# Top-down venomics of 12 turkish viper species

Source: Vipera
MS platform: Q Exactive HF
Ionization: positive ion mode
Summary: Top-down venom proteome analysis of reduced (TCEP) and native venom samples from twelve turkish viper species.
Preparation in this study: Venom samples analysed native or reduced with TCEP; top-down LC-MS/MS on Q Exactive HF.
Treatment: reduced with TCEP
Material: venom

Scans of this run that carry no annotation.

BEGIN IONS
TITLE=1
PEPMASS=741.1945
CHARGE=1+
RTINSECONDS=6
415.0365 6
360.0278 6
359.0282 46
355.0697 7
344.9764 19
341.0178 4
303.3315 4
303.3288 7
300.0651 5
300.0613 9
299.0616 100
285.0096 11
281.0512 11
239.0949 23
225.0430 14
221.0842 5
217.9334 14
217.9321 19
217.9308 12
217.9292 8
217.9276 9
217.9258 31
217.9235 10
167.0555 53
149.0450 9
91.0578 81
74.0971 3
73.0474 17
END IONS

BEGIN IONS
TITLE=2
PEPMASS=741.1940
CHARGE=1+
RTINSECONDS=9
415.0362 5
360.0313 3
360.0276 10
359.0281 44
355.0695 7
346.9730 3
345.9757 7
344.9762 23
342.9969 7
303.3297 10
301.0584 6
300.0649 4
300.0612 17
299.0615 96
285.0095 9
282.0504 4
281.0511 11
239.0948 26
226.0423 4
225.0428 27
221.0842 4
219.0327 33
168.0550 4
167.0554 78
149.0449 14
92.0574 3
91.0578 100
73.0474 21
END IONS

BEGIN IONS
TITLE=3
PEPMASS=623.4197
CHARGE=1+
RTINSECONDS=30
310.2206 8
303.3315 13
303.3288 21
299.0615 8
219.0917 8
219.0901 13
219.0886 18
219.0870 43
219.0856 47
219.0844 20
219.0824 9
219.0791 8
219.0634 8
219.0618 10
219.0605 19
219.0583 55
219.0562 33
219.0543 24
219.0526 10
219.0509 9
216.9319 9
216.9171 24
185.1594 42
183.1624 67
167.0556 8
80.9484 13
74.0970 100
72.9622 7
END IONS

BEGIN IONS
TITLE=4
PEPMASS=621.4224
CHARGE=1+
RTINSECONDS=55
536.1113 4
374.3229 4
352.9120 4
352.7297 5
307.3308 5
303.3310 14
303.3283 6
226.8625 5
219.0909 5
219.0897 5
219.0884 6
219.0862 9
219.0840 8
219.0629 10
219.0615 7
219.0589 25
219.0566 44
219.0550 26
219.0536 12
219.0523 6
201.1253 4
199.1616 4
185.1594 19
184.1656 13
183.1622 76
147.1856 12
75.1004 4
74.0970 100
END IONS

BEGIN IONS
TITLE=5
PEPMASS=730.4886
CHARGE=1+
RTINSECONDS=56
704.5298 7
673.2388 8
407.2545 7
377.9530 7
365.3508 7
351.9472 8
303.3315 15
303.3288 18
258.7903 8
219.0808 13
219.0786 18
219.0513 20
219.0486 100
219.0469 32
219.0457 19
184.1688 8
184.1658 9
183.1623 69
147.1857 10
146.1697 8
118.0145 8
94.9569 8
91.0578 14
80.9484 8
74.0970 40
68.9958 7
59.8891 7
51.0752 7
END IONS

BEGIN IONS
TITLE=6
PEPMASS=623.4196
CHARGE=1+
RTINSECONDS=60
617.9078 5
571.6757 5
536.0897 5
514.8868 6
477.7175 5
453.4989 5
415.8527 5
313.7115 5
303.3307 21
289.0884 5
219.0920 10
219.0898 14
219.0875 8
219.0663 8
219.0634 30
219.0611 54
219.0595 35
219.0581 16
219.0568 9
216.9226 5
185.1593 27
184.1656 13
183.1623 38
147.1856 6
109.9697 5
80.9484 7
75.1004 8
74.0970 100
END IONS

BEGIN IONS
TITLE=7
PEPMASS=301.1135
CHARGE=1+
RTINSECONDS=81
284.0298 3
283.0482 3
282.0506 5
274.9695 3
274.9655 1
261.0290 2
257.0620 2
250.9655 3
246.9706 4
243.0184 3
240.9100 2
232.9589 12
222.9706 2
219.7490 2
219.7477 3
219.7465 2
219.7429 5
180.9040 4
129.1388 2
116.8912 3
114.8931 16
112.8960 100
110.0716 2
98.9193 2
96.9222 17
84.0813 3
82.9455 4
80.9484 46
END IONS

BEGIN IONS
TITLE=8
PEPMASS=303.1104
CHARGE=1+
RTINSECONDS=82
287.1350 5
286.1508 2
269.1244 2
252.0979 1
245.9542 2
245.1132 1
244.8706 2
244.1292 1
227.1027 2
204.9226 1
186.9120 2
175.1190 23
172.0717 1
158.0925 3
154.0612 2
140.0819 1
116.0709 4
115.0869 2
114.8931 11
112.8960 100
112.0873 3
98.9193 1
96.9222 6
84.0813 2
82.9455 3
80.9484 5
70.0658 10
60.0563 4
END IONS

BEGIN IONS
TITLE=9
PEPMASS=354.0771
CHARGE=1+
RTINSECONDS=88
354.0769 8
336.0663 7
303.3298 2
303.0200 6
285.0095 59
268.9782 6
266.9989 1
251.0678 6
244.0791 18
233.0572 1
226.0685 4
219.0553 5
219.0537 2
216.0243 9
177.0311 2
172.0344 3
156.0768 2
146.0188 4
144.0396 1
132.9873 55
114.0736 3
110.0715 2
104.9926 8
104.0087 3
93.0371 2
91.0578 100
73.0474 20
62.9824 3
END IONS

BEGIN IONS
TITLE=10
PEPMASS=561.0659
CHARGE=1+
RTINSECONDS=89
545.0317 2
491.0421 4
491.0205 3
489.0262 14
385.0235 7
331.0130 7
331.0010 3
330.9919 21
330.0251 2
330.0103 4
329.0068 3
313.0031 4
312.9893 13
312.9810 20
312.0297 19
312.0087 3
311.9998 17
311.0263 19
311.0054 3
310.9964 16
289.0444 7
258.9706 11
252.0710 8
251.0677 100
240.9600 8
233.0572 9
177.0310 11
161.0361 3
END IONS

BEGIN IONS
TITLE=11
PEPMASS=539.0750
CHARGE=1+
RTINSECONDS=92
539.0754 1
467.0716 4
467.0542 3
449.0609 2
361.0531 3
349.0721 1
330.0412 6
308.0285 6
307.0252 93
290.0180 7
289.0444 1
289.0146 100
271.0041 2
253.0148 1
251.0678 4
235.0042 29
219.0633 1
216.9937 15
END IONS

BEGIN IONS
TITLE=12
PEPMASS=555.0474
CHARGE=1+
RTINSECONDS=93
323.0202 15
322.9977 2
305.9904 2
305.0095 8
304.9871 30
290.0480 2
289.0446 32
271.0340 2
252.0712 7
251.0678 100
250.9767 8
233.0573 8
232.9661 3
177.0312 3
161.0363 3
159.0206 1
110.0716 2
END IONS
